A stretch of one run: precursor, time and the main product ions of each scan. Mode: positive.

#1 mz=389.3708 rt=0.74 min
x=129.9716 y=33
x=149.0257 y=100
x=202.9559 y=19
x=208.9612 y=19
x=218.8642 y=24
x=223.9508 y=22
x=228.1181 y=17
x=274.8679 y=16
x=276.7846 y=25
x=309.1448 y=20
x=317.9107 y=19
x=346.9199 y=27
x=353.1855 y=21
x=354.8778 y=33
x=364.2197 y=21
x=364.9150 y=20

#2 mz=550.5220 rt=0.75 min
x=115.9614 y=40
x=118.9655 y=35
x=166.9405 y=42
x=184.9590 y=26
x=235.0431 y=35
x=337.1752 y=43
x=341.9272 y=33
x=407.0898 y=38
x=418.9706 y=42
x=427.1356 y=39
x=457.0754 y=38
x=508.9893 y=100
x=511.5063 y=32
x=527.0048 y=51
x=538.5090 y=36

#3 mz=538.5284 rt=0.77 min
x=106.9121 y=5
x=177.8890 y=38
x=228.9784 y=28
x=329.0114 y=50
x=334.8662 y=69
x=338.1002 y=46
x=355.7779 y=10
x=372.3725 y=25
x=405.3251 y=36
x=415.8849 y=25
x=472.8603 y=54
x=479.4471 y=35
x=489.4898 y=100
x=500.8693 y=29
x=510.0087 y=52
x=528.2335 y=12

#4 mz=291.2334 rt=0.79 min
x=112.9891 y=19
x=113.0357 y=7
x=140.1065 y=26
x=141.9544 y=23
x=142.1275 y=32
x=144.1057 y=26
x=159.1226 y=28
x=160.1336 y=100
x=161.1370 y=16
x=179.0688 y=24
x=183.1390 y=18
x=211.0974 y=11
x=251.0945 y=23
x=261.0606 y=22
x=273.2195 y=30
x=274.2163 y=24
x=289.1714 y=23
x=289.2253 y=24

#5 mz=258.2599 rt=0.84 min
x=95.0260 y=80
x=97.9953 y=92
x=113.0607 y=37
x=132.1050 y=78
x=132.1599 y=90
x=133.0903 y=100
x=135.1203 y=87
x=139.0083 y=62
x=151.9630 y=50
x=185.9794 y=78
x=200.9244 y=70
x=216.0287 y=82
x=219.0896 y=75
x=238.9719 y=75
x=239.1472 y=78
x=241.9525 y=65
x=242.1878 y=57

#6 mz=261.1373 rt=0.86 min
x=89.0856 y=86
x=100.9682 y=100
x=120.9042 y=61
x=123.0248 y=87
x=130.0865 y=21
x=143.0513 y=80
x=173.0461 y=79
x=174.9885 y=64
x=194.9283 y=89
x=212.0345 y=73
x=213.0237 y=57
x=231.0596 y=95
x=241.0620 y=55
x=241.9650 y=34
x=243.1116 y=89
x=243.2015 y=52
x=259.0703 y=25
x=259.2176 y=71

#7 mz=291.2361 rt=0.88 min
x=103.8639 y=12
x=118.0421 y=13
x=125.0258 y=14
x=136.0843 y=11
x=140.1061 y=36
x=142.1224 y=22
x=144.1053 y=19
x=144.9928 y=13
x=155.9430 y=16
x=160.1320 y=100
x=161.1340 y=13
x=165.0576 y=13
x=168.9274 y=14
x=188.0203 y=15
x=204.9468 y=14
x=209.0780 y=15
x=234.9350 y=22
x=247.0397 y=13
x=247.1148 y=16
x=251.9743 y=11
x=258.2256 y=13
x=272.0497 y=9
x=273.2228 y=24
x=289.0927 y=12
x=289.2856 y=15

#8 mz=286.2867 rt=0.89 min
x=107.0865 y=73
x=121.1034 y=62
x=124.1197 y=77
x=128.1128 y=90
x=135.0464 y=35
x=152.9779 y=88
x=156.0995 y=92
x=158.1173 y=60
x=164.9221 y=83
x=198.8792 y=54
x=201.1248 y=83
x=201.1869 y=75
x=224.8706 y=94
x=225.1064 y=44
x=243.2389 y=56
x=248.7409 y=62
x=248.9669 y=73
x=249.8624 y=48
x=249.9789 y=85
x=254.8854 y=71
x=257.8995 y=83
x=262.9312 y=69
x=269.1398 y=75
x=273.9895 y=42
x=284.1911 y=100
x=284.2783 y=62

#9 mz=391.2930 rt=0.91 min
x=124.9325 y=46
x=134.1254 y=50
x=149.0235 y=100
x=150.0267 y=42
x=151.0986 y=42
x=254.8411 y=32
x=280.1702 y=55
x=295.1328 y=38
x=309.1503 y=49
x=311.1547 y=32
x=329.1784 y=38
x=347.1702 y=11
x=353.1949 y=39
x=358.1108 y=35
x=362.4315 y=43
x=389.1707 y=33

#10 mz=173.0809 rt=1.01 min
x=101.9426 y=35
x=101.9908 y=7
x=115.0373 y=32
x=126.9466 y=22
x=150.0148 y=32
x=158.0026 y=39
x=159.9822 y=25
x=173.0808 y=100

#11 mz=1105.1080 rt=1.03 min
x=181.0875 y=53
x=183.0989 y=100
x=184.1018 y=58
x=184.1423 y=19
x=644.4917 y=32
x=712.4404 y=30
x=746.2993 y=26
x=747.7405 y=16
x=780.3493 y=23
x=805.1906 y=35
x=884.7585 y=30
x=921.9978 y=26
x=923.0139 y=21
x=943.8537 y=18
x=943.9980 y=51
x=960.7029 y=23
x=1014.8627 y=23
x=1020.7538 y=15
x=1020.9318 y=15
x=1021.6886 y=33
x=1021.9748 y=16
x=1028.5437 y=19
x=1046.8826 y=19
x=1048.0160 y=21
x=1050.2589 y=32
x=1064.9613 y=25
x=1067.9764 y=45
x=1084.5967 y=29

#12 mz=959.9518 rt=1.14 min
x=381.8636 y=24
x=500.1716 y=28
x=541.3445 y=16
x=573.7133 y=35
x=579.6672 y=18
x=611.0141 y=27
x=647.8224 y=28
x=665.9882 y=22
x=693.0004 y=24
x=742.0302 y=29
x=748.1624 y=25
x=785.0396 y=14
x=795.7693 y=20
x=810.7603 y=17
x=816.2985 y=15
x=942.0486 y=15
x=957.7731 y=21
x=959.9506 y=100

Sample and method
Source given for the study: Homo sapiens
Acquired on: maXis
Preparation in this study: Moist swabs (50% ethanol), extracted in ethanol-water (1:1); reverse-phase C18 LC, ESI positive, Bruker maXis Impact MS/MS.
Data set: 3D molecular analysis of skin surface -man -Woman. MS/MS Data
